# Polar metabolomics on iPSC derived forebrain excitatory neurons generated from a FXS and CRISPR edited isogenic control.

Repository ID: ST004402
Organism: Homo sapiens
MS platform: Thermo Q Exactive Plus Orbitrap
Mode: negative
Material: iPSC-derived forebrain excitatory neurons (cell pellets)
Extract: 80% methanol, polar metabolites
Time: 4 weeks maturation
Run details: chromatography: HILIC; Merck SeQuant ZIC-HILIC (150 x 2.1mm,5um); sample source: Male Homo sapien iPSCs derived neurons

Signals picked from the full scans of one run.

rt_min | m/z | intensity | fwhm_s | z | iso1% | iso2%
5.00 | 180.041 | 4.4e4 | 23 | - | - | -
5.00 | 271.119 | 4.3e4 | 7 | - | - | -
5.00 | 120.032 | 4.2e4 | 11 | - | - | -
5.00 | 174.030 | 4.1e4 | 6 | - | - | -
5.00 | 269.104 | 3.9e4 | 16 | - | - | -
5.00 | 311.114 | 3.6e4 | 13 | - | - | -
5.00 | 167.045 | 3.3e4 | 6 | - | - | -
5.00 | 238.002 | 3.3e4 | 7 | - | - | -
5.00 | 457.271 | 3.2e4 | 20 | - | - | -
5.03 | 164.082 | 1.9e5 | 25 | - | - | -
5.03 | 416.098 | 1.3e5 | 27 | 1 | 30 | -
5.03 | 242.104 | 1.3e5 | 37 | 1 | 5 | -
5.03 | 219.088 | 1.1e5 | 59 | - | - | -
5.03 | 164.057 | 8.8e4 | 20 | - | - | -
5.03 | 149.082 | 8.7e4 | 56 | - | - | -
5.03 | 220.084 | 7.8e4 | 12 | - | - | -
5.03 | 238.073 | 7.7e4 | 20 | - | - | -
5.03 | 134.054 | 7.6e4 | 30 | - | - | -
5.03 | 106.036 | 7.4e4 | 13 | - | - | -
5.03 | 174.041 | 7.4e4 | 42 | - | - | -
5.03 | 140.071 | 7.0e4 | 29 | - | - | -
5.03 | 137.054 | 6.9e4 | 11 | - | - | -
5.03 | 187.098 | 6.7e4 | 39 | - | - | -
5.03 | 199.081 | 6.6e4 | 23 | - | - | -
5.03 | 192.077 | 6.6e4 | 30 | - | - | -
5.03 | 195.067 | 6.5e4 | 42 | - | - | -
5.03 | 174.086 | 6.4e4 | 7 | - | - | -
5.03 | 160.087 | 6.0e4 | 11 | - | - | -
5.03 | 207.052 | 5.9e4 | 16 | - | - | -
5.03 | 167.107 | 5.7e4 | 14 | - | - | -
5.03 | 244.120 | 5.7e4 | 13 | - | - | -
5.03 | 168.041 | 5.7e4 | 32 | - | - | -
5.03 | 124.014 | 5.7e4 | 35 | - | - | -
5.03 | 157.086 | 5.4e4 | 22 | - | - | -
5.03 | 221.068 | 5.0e4 | 9 | - | - | -
5.03 | 168.077 | 4.9e4 | 16 | - | - | -
5.03 | 176.093 | 4.9e4 | 13 | - | - | -
5.03 | 192.088 | 4.6e4 | 11 | - | - | -
5.03 | 211.062 | 4.5e4 | 6 | - | - | -
5.03 | 146.060 | 4.4e4 | 6 | - | - | -
5.03 | 197.046 | 4.3e4 | 6 | - | - | -
5.03 | 284.031 | 4.0e4 | 14 | - | - | -
5.03 | 228.100 | 3.8e4 | 6 | - | - | -
5.03 | 282.051 | 3.8e4 | 11 | - | - | -
5.03 | 266.080 | 3.7e4 | 4 | - | - | -
5.03 | 223.082 | 3.6e4 | 4 | - | - | -
5.03 | 162.041 | 3.4e4 | 6 | - | - | -
5.03 | 229.109 | 3.4e4 | 7 | - | - | -
5.03 | 352.136 | 1.2e5 | 17 | - | - | -
5.05 | 204.064 | 2.1e5 | 19 | - | - | -
5.05 | 211.097 | 6.9e4 | 117 | - | - | -
5.05 | 243.088 | 4.9e4 | 32 | - | - | -
5.08 | 170.996 | 2.1e5 | 33 | - | - | -
5.08 | 164.065 | 1.7e5 | 10 | - | - | -
5.08 | 192.066 | 1.5e5 | 20 | - | - | -
5.08 | 103.998 | 5.3e4 | 117 | - | - | -
5.08 | 457.097 | 4.0e4 | 19 | - | - | -
5.08 | 133.991 | 3.6e4 | 13 | - | - | -
5.10 | 176.065 | 3.8e4 | 22 | - | - | -
5.10 | 250.053 | 3.7e4 | 13 | - | - | -
5.10 | 356.159 | 3.4e4 | 26 | - | - | -
5.10 | 185.154 | 3.3e4 | 7 | - | - | -
5.12 | 151.070 | 5.9e4 | 29 | - | - | -
5.12 | 310.029 | 4.9e4 | 17 | - | - | -
5.12 | 221.068 | 3.9e4 | 4 | - | - | -
5.15 | 96.968 | 8.3e4 | 85 | - | - | -
5.15 | 328.045 | 2.3e5 | 17 | - | - | -
5.20 | 78.958 | 5.5e4 | 58 | - | - | -
5.20 | 113.023 | 4.0e4 | 13 | - | - | -
5.20 | 74.992 | 4.0e4 | 7 | - | - | -
5.20 | 91.039 | 3.6e4 | 6 | - | - | -
5.20 | 329.049 | 3.1e4 | 14 | - | - | -
5.22 | 116.034 | 1.2e5 | 20 | - | - | -
5.22 | 84.019 | 6.3e4 | 10 | - | - | -
5.22 | 186.041 | 4.2e4 | 15 | - | - | -
5.22 | 137.939 | 4.0e4 | 25 | - | - | -
5.22 | 173.065 | 3.4e4 | 9 | - | - | -
5.22 | 211.062 | 3.3e4 | 7 | - | - | -
5.24 | 172.957 | 2.1e5 | 23 | - | - | -
5.24 | 228.932 | 9.2e4 | 13 | - | - | -
5.24 | 199.037 | 7.8e4 | 16 | - | - | -
5.24 | 137.071 | 5.1e4 | 35 | - | - | -
5.24 | 79.956 | 3.8e4 | 13 | - | - | -
5.24 | 194.056 | 3.5e4 | 9 | - | - | -
5.24 | 174.030 | 3.3e4 | 6 | - | - | -
5.24 | 125.071 | 3.2e4 | 7 | - | - | -
5.27 | 115.002 | 7.9e4 | 37 | - | - | -
5.27 | 154.946 | 7.6e4 | 27 | - | - | -
5.29 | 162.959 | 1.2e5 | 19 | - | - | -
5.29 | 312.011 | 4.5e4 | 15 | - | - | -
5.29 | 153.066 | 3.8e4 | 25 | - | - | -
5.29 | 245.039 | 3.7e4 | 13 | - | - | -
5.29 | 216.052 | 3.6e4 | 17 | - | - | -
5.29 | 188.939 | 3.5e4 | 7 | - | - | -
5.32 | 84.019 | 6.1e4 | 14 | - | - | -
5.32 | 92.013 | 5.2e4 | 9 | - | - | -
5.32 | 182.056 | 3.9e4 | 17 | - | - | -
5.32 | 187.041 | 3.8e4 | 6 | - | - | -
5.32 | 73.016 | 3.5e4 | 12 | - | - | -
5.34 | 117.020 | 2.1e5 | 7 | - | - | -
